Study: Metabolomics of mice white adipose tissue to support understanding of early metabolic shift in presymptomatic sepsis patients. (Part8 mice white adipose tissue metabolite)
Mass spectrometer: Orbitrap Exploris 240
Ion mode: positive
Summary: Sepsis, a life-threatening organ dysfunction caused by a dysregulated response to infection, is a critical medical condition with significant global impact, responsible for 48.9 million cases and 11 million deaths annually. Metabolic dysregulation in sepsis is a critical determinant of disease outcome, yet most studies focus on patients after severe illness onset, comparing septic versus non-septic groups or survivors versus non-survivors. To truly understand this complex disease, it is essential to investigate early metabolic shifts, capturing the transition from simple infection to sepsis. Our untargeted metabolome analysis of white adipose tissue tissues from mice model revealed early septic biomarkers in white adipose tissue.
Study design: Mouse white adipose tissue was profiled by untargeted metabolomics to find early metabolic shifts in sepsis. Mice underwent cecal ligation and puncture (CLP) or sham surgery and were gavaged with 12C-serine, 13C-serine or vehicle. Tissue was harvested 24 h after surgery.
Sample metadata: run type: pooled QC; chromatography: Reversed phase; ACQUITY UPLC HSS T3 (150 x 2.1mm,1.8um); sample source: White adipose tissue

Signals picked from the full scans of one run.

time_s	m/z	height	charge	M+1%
389	488.272	2.2e5	2	35
389	611.991	2.0e5	-	-
389	460.239	1.9e5	-	-
389	359.229	1.6e5	-	-
389	488.523	1.2e5	-	-
389	657.681	1.1e5	-	-
389	322.915	8.3e4	-	-
389	529.286	7.4e4	-	-
389	205.083	7.7e5	1	11
389	371.228	6.9e5	-	-
389	573.817	5.8e5	2	72
389	276.134	4.2e5	-	-
389	450.761	2.4e5	2	37
389	328.197	1.7e5	-	-
389	576.307	1.3e5	-	-
389	222.149	1.2e5	-	-
389	564.315	1.1e5	-	-
389	611.801	9.3e4	-	-
389	567.291	8.5e4	-	-
390	430.244	7.4e5	-	-
390	559.672	2.9e5	3	91
390	536.299	2.7e5	-	-
390	158.118	1.2e5	-	-
390	141.091	1.2e5	-	-
390	420.005	9.7e4	-	-
390	200.128	9.4e4	-	-
390	179.128	8.6e4	-	-
390	218.139	7.7e4	-	-
391	472.325	5.4e5	1	26
391	145.086	3.9e5	-	-
391	683.855	2.9e5	2	82
391	185.078	2.7e5	-	-
391	646.034	2.6e5	3	120
391	632.344	1.4e5	-	-
391	373.281	1.3e5	-	-
391	249.157	9.9e4	-	-
391	191.128	8.4e4	-	-
391	586.831	6.6e5	2	67
391	446.260	6.5e5	1	22
391	387.260	4.8e5	-	-
